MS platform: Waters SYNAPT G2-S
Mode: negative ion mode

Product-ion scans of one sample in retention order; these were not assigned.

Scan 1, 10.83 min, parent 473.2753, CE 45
189.1275 / 11%
205.1588 / 92%
205.2182 / 2%
206.1621 / 12%
267.1129 / 2%
441.2130 / 4%
443.2280 / 4%
457.2438 / 100%
458.2474 / 30%
459.2506 / 4%
473.2748 / 13%

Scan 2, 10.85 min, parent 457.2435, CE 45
173.0973 / 10%
189.1273 / 100%
190.1306 / 14%
205.1587 / 39%
206.1614 / 10%
235.0512 / 7%
251.0824 / 8%
252.0852 / 3%
425.1803 / 3%
427.1992 / 3%
441.2130 / 65%
442.2159 / 22%
443.2224 / 6%
457.2429 / 6%

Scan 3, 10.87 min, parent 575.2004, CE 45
78.9588 / 25%
100.9342 / 25%
162.8899 / 26%
205.1595 / 39%
206.1621 / 22%
230.0320 / 17%
248.0435 / 25%
270.0620 / 27%
283.1116 / 19%
287.0705 / 24%
288.0709 / 22%
288.0793 / 19%
305.0822 / 49%
306.0826 / 88%
307.0804 / 28%
336.0124 / 28%
337.0088 / 26%
354.0197 / 20%
368.0365 / 18%
368.0470 / 37%
369.0448 / 100%
370.0424 / 43%
440.3180 / 60%
455.2269 / 20%
456.2239 / 22%
456.2355 / 34%
456.3495 / 19%
457.2401 / 36%
458.2486 / 82%
459.2551 / 29%
471.2574 / 66%
472.2622 / 97%
472.2744 / 21%
473.2582 / 17%
473.2711 / 23%
474.2758 / 19%

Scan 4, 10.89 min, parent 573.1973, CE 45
99.9256 / 8%
100.9337 / 8%
203.1427 / 13%
205.1586 / 21%
269.0605 / 10%
283.1075 / 10%
287.0723 / 19%
305.0815 / 43%
306.0850 / 10%
335.0105 / 14%
352.0118 / 7%
353.0190 / 8%
359.2702 / 24%
360.2732 / 9%
368.0437 / 65%
369.0458 / 18%
375.3001 / 20%
376.3044 / 7%
391.2938 / 24%
392.2981 / 9%
403.2950 / 9%
407.2904 / 22%
407.3259 / 17%
423.3207 / 22%
424.3240 / 9%
439.3143 / 100%
440.3174 / 29%
441.3282 / 14%
455.2278 / 15%
455.3461 / 29%
456.3486 / 9%
457.2439 / 35%
458.2472 / 15%
471.2591 / 57%
472.2638 / 21%
473.2739 / 9%

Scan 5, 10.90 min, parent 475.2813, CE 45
189.1276 / 7%
190.1311 / 7%
205.1586 / 46%
206.1620 / 50%
207.1652 / 6%
442.2165 / 6%
443.2213 / 2%
444.2314 / 4%
457.2443 / 2%
458.2474 / 100%
459.2506 / 30%
460.2536 / 4%
475.2814 / 5%

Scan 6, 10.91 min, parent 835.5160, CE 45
78.9590 / 10%
96.9698 / 4%
152.9950 / 25%
222.9996 / 9%
241.0102 / 36%
242.0125 / 4%
253.2158 / 4%
255.2306 / 97%
256.2341 / 19%
259.0193 / 4%
279.2312 / 7%
280.2334 / 6%
281.2454 / 100%
282.2491 / 18%
283.2610 / 50%
284.2653 / 8%
297.0340 / 2%
329.2449 / 3%
391.2183 / 4%

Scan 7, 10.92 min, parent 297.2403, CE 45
119.0493 / 100%
197.0212 / 74%
206.0355 / 97%
211.0430 / 55%

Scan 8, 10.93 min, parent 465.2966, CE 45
79.9565 / 8%
96.9602 / 100%
98.9553 / 9%

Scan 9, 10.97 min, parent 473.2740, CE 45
189.1271 / 10%
205.1584 / 92%
206.1615 / 12%
267.1126 / 2%
441.2121 / 4%
443.2274 / 4%
457.2430 / 100%
458.2466 / 29%
459.2491 / 4%
473.2740 / 12%

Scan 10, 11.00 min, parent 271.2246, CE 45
114.9492 / 77%
117.0211 / 37%
131.0617 / 49%
147.0459 / 100%
199.0753 / 42%

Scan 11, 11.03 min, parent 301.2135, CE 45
52.9106 / 37%
66.0743 / 41%
68.9972 / 37%
71.0958 / 32%
79.9572 / 75%
91.1250 / 50%
94.1238 / 59%
96.9444 / 39%
102.1176 / 41%
115.0525 / 100%
115.0568 / 35%
116.1431 / 34%
119.9871 / 89%
136.0904 / 48%
138.0934 / 43%
146.0679 / 59%
148.8319 / 34%
155.8251 / 34%
161.1393 / 55%
184.0212 / 41%
221.1222 / 45%
239.0282 / 64%
254.1819 / 34%
259.8269 / 34%
265.1597 / 50%
277.8354 / 37%

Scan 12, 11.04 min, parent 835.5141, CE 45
78.9595 / 8%
96.9696 / 4%
152.9953 / 25%
222.9995 / 9%
241.0096 / 35%
242.0131 / 3%
253.2153 / 5%
255.2304 / 100%
256.2341 / 15%
259.0197 / 3%
279.2303 / 7%
280.2331 / 4%
281.2451 / 84%
282.2484 / 17%
283.2612 / 55%
284.2645 / 10%
297.0339 / 4%
329.2419 / 3%
391.2193 / 4%
553.2692 / 3%

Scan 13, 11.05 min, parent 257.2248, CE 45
99.9267 / 83%
117.9274 / 100%
237.2375 / 83%

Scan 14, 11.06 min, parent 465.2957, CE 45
79.9578 / 2%
96.9599 / 100%
98.9549 / 3%
98.9643 / 2%
209.0249 / 3%
210.0301 / 2%
337.1797 / 3%

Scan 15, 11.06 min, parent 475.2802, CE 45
189.1277 / 8%
190.1306 / 10%
205.1582 / 55%
206.1615 / 59%
207.1647 / 8%
252.0851 / 2%
267.1126 / 2%
442.2155 / 6%
443.2204 / 3%
444.2326 / 5%
445.2354 / 2%
457.2439 / 3%
458.2464 / 100%
459.2495 / 32%
460.2540 / 5%
475.2811 / 5%

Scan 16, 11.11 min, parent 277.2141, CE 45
78.8327 / 25%
96.9589 / 100%
109.0665 / 11%
196.4906 / 27%

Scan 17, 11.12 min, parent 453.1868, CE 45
83.9306 / 21%
96.9566 / 14%
97.0665 / 17%
99.9256 / 77%
100.0978 / 10%
100.9326 / 39%
101.0897 / 19%
110.9514 / 10%
116.9281 / 100%
123.0444 / 16%
125.0698 / 16%
125.9299 / 14%
131.1472 / 12%
156.0829 / 12%
158.0459 / 10%
165.1249 / 12%
166.0080 / 10%
173.0900 / 10%
174.0635 / 17%
189.1248 / 93%
189.1319 / 26%
191.1402 / 16%
203.0677 / 9%
205.0854 / 10%
205.1594 / 16%
230.1590 / 15%
235.0522 / 26%
244.0935 / 13%
246.1242 / 14%
254.0858 / 12%
270.1876 / 20%
338.1817 / 17%
408.2902 / 12%
427.2001 / 34%
441.2086 / 24%
441.2188 / 31%

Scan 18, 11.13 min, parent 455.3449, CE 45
101.9355 / 6%
116.9266 / 12%
119.0495 / 8%
134.0066 / 5%
134.0601 / 5%
135.0485 / 6%
146.0352 / 6%
159.8945 / 6%
165.0925 / 5%
173.0979 / 12%
174.0317 / 10%
188.0516 / 12%
189.1269 / 100%
190.1322 / 15%
203.1417 / 8%
205.1584 / 59%
206.1602 / 18%
207.0657 / 5%
221.0768 / 8%
227.2002 / 8%
239.1403 / 6%
248.0526 / 6%
251.0805 / 7%
252.0826 / 7%
255.1357 / 5%
260.0492 / 5%
285.2213 / 8%
324.1549 / 5%
355.2073 / 9%
400.2217 / 7%
414.7407 / 5%
425.1805 / 7%
426.2976 / 6%
441.2137 / 57%
442.2141 / 33%
442.2281 / 8%

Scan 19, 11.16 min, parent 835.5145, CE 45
78.9590 / 10%
96.9694 / 5%
152.9948 / 22%
222.9991 / 8%
241.0097 / 37%
241.2157 / 2%
253.2146 / 5%
255.2306 / 100%
256.2340 / 16%
257.2383 / 2%
259.0197 / 4%
279.2308 / 5%
280.2325 / 4%
281.2454 / 90%
282.2493 / 22%
283.2609 / 71%
284.2650 / 17%
285.2691 / 3%
297.0334 / 3%
315.0455 / 2%
329.2447 / 4%
331.2600 / 2%
391.2193 / 2%

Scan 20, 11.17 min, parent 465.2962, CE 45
78.9598 / 2%
79.9584 / 3%
96.9599 / 100%
98.9560 / 3%
116.0500 / 5%
152.9959 / 2%
227.1245 / 2%
307.1364 / 2%
351.1917 / 4%
352.2045 / 2%
400.2355 / 2%

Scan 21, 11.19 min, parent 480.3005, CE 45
96.9603 / 32%
99.9241 / 22%
100.9332 / 12%
116.9287 / 18%
126.9304 / 11%
143.0486 / 7%
151.0024 / 7%
152.9959 / 29%
156.9590 / 10%
161.0252 / 9%
166.0841 / 26%
171.0057 / 15%
182.0619 / 7%
183.0780 / 14%
209.0255 / 15%
221.1207 / 7%
238.2258 / 16%
249.2410 / 7%
255.2288 / 100%
267.0990 / 8%
274.1448 / 12%
279.1736 / 11%
283.2722 / 11%
287.2339 / 8%
293.0578 / 9%
296.2645 / 7%
315.0439 / 7%
323.1589 / 16%
325.1605 / 7%
350.9778 / 7%
351.1978 / 16%
352.1997 / 18%
354.1407 / 24%
355.1686 / 8%
366.2178 / 13%
465.2445 / 7%

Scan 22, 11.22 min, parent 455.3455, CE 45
78.9589 / 1%
101.0607 / 2%
189.1270 / 10%
191.0833 / 1%
205.1589 / 7%
208.0693 / 1%
212.1526 / 1%
223.1492 / 1%
227.2001 / 2%
236.0578 / 1%
315.1996 / 2%
339.0508 / 1%
347.2342 / 2%
350.6771 / 1%
373.2493 / 12%
374.2462 / 1%
375.2656 / 4%
376.2645 / 3%
377.2744 / 4%
377.2814 / 2%
389.2738 / 2%
389.2881 / 1%
390.2794 / 2%
391.2922 / 4%
393.3107 / 1%
405.2375 / 2%
405.3119 / 4%
407.3250 / 39%
408.3292 / 9%
409.3338 / 5%
410.3445 / 2%
425.1725 / 2%
441.2007 / 2%
441.2108 / 6%
441.2214 / 2%
455.3446 / 100%

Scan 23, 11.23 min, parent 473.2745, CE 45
189.1274 / 6%
205.1582 / 60%
206.1617 / 9%
251.0818 / 24%
252.0891 / 16%
253.0923 / 3%
267.1128 / 100%
268.1160 / 15%
441.2116 / 3%
443.2282 / 3%
457.2435 / 66%
458.2469 / 21%
459.2492 / 3%
473.2750 / 9%

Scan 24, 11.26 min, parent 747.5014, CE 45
78.9590 / 2%
152.9951 / 7%
253.2148 / 3%
255.2301 / 100%
256.2340 / 17%
269.2448 / 3%
281.2457 / 40%
282.2492 / 8%
283.2601 / 22%
284.2621 / 5%

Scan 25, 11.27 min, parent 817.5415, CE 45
78.9592 / 8%
152.9952 / 16%
163.8968 / 4%
178.8832 / 11%
205.9066 / 2%
227.2014 / 3%
235.9193 / 2%
241.2151 / 4%
253.2128 / 3%
255.2303 / 100%
256.2335 / 26%
269.2459 / 21%
279.2294 / 94%
280.2323 / 22%
281.2453 / 62%
282.2483 / 12%
283.2391 / 5%
283.2610 / 37%
284.2620 / 7%
285.2680 / 2%
295.2213 / 2%
309.2762 / 3%
327.2271 / 4%
329.2413 / 3%
444.1525 / 3%
461.1508 / 3%
475.1411 / 2%

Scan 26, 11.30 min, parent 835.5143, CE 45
78.9593 / 12%
96.9698 / 4%
152.9952 / 34%
222.9985 / 8%
241.0096 / 35%
253.2149 / 6%
255.2302 / 100%
256.2339 / 20%
259.0181 / 3%
279.2299 / 5%
280.2330 / 4%
281.2453 / 98%
282.2486 / 17%
283.2609 / 99%
284.2634 / 17%
285.2621 / 2%
297.0343 / 4%
315.0448 / 2%
329.2441 / 5%
391.2173 / 3%

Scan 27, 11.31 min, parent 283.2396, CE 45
61.8980 / 47%
125.0094 / 100%
128.0226 / 64%
159.0800 / 77%
166.0136 / 43%
252.0548 / 97%
253.0535 / 69%

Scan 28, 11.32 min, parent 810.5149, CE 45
78.9590 / 7%
152.9950 / 19%
241.0093 / 10%
255.2298 / 2%
259.0194 / 7%
283.2610 / 100%
284.2643 / 18%
303.2294 / 7%
305.2453 / 10%
306.2481 / 2%

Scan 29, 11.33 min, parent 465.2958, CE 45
79.9571 / 5%
96.9603 / 100%
98.9552 / 5%
135.0805 / 2%
261.1847 / 2%
329.1312 / 2%

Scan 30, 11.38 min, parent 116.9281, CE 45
99.9259 / 100%
100.9267 / 13%
101.9267 / 9%
101.9310 / 6%
116.9273 / 39%

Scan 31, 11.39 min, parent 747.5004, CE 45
78.9593 / 3%
152.9951 / 7%
253.2146 / 3%
255.2299 / 100%
256.2336 / 18%
269.2473 / 2%
281.2454 / 46%
282.2487 / 10%
283.2610 / 20%
284.2652 / 3%

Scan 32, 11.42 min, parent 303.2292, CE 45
72.1036 / 60%
74.0233 / 40%
79.9579 / 33%
86.0456 / 28%
90.9942 / 30%
109.0274 / 37%
112.9201 / 30%
112.9333 / 31%
113.8519 / 30%
119.0519 / 37%
200.7750 / 28%
215.9314 / 37%
235.2021 / 67%
248.0485 / 100%
259.1942 / 30%
278.1521 / 28%
287.0526 / 37%

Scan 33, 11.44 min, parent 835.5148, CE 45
78.9591 / 8%
96.9698 / 2%
152.9950 / 30%
153.9972 / 2%
178.8823 / 2%
222.9984 / 5%
241.0096 / 26%
253.2150 / 7%
255.2307 / 66%
256.2349 / 12%
259.0190 / 2%
279.2296 / 4%
280.2329 / 2%
281.2456 / 63%
282.2487 / 13%
283.2612 / 100%
284.2651 / 23%
315.0437 / 2%
329.2442 / 5%
391.2181 / 2%

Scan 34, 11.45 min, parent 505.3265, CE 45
79.9584 / 17%
95.9524 / 68%
96.1147 / 3%
96.9602 / 77%
124.0077 / 11%
152.0008 / 3%
163.0063 / 39%
164.0099 / 3%
217.0513 / 2%
231.0675 / 100%
232.0716 / 10%
233.0652 / 3%
299.1327 / 7%

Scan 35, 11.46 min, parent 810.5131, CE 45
78.9591 / 4%
152.9949 / 18%
241.0091 / 5%
259.0197 / 3%
283.2612 / 100%
284.2638 / 16%
303.2290 / 7%
305.2451 / 11%

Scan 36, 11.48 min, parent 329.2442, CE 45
59.9567 / 67%
67.0546 / 51%
71.0509 / 35%
79.9567 / 100%
83.0146 / 42%
86.8850 / 77%
96.0470 / 51%
101.0413 / 88%
114.9268 / 35%
119.9870 / 51%
125.0606 / 35%
129.8808 / 37%
130.0652 / 56%
131.0357 / 33%
131.0493 / 44%
132.1253 / 56%
133.0617 / 35%
141.1748 / 40%
151.0406 / 49%
152.8453 / 35%
159.0310 / 81%
167.0378 / 47%
179.0308 / 35%
183.0970 / 44%
187.0733 / 35%
214.0975 / 88%
225.1566 / 58%
269.1889 / 47%
273.9466 / 53%
307.3174 / 42%
315.7363 / 37%
316.9356 / 35%

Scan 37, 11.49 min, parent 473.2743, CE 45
189.1273 / 13%
190.1308 / 2%
205.1584 / 89%
206.1617 / 11%
251.0819 / 23%
252.0888 / 16%
267.1129 / 74%
268.1167 / 12%
441.2144 / 5%
442.2186 / 2%
443.2291 / 6%
457.2435 / 100%
458.2470 / 33%
459.2516 / 4%
473.2739 / 15%

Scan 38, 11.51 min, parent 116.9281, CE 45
99.9260 / 100%
100.9195 / 3%
100.9271 / 5%
100.9361 / 2%
101.9328 / 3%
116.9273 / 10%
116.9313 / 6%

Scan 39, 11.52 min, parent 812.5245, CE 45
78.9590 / 4%
152.9951 / 21%
255.2312 / 7%
279.2302 / 2%
281.2450 / 4%
283.2610 / 100%
284.2642 / 33%
285.2679 / 4%
303.2289 / 3%
305.2449 / 18%
306.2480 / 5%

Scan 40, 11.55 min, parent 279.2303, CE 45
51.9297 / 42%
53.9505 / 30%
65.9298 / 32%
79.9576 / 40%
96.9606 / 100%
98.9569 / 81%
108.0207 / 38%
124.0058 / 36%
125.1453 / 45%
132.0800 / 45%
166.0151 / 57%
200.1004 / 36%
219.2604 / 38%
251.0483 / 38%
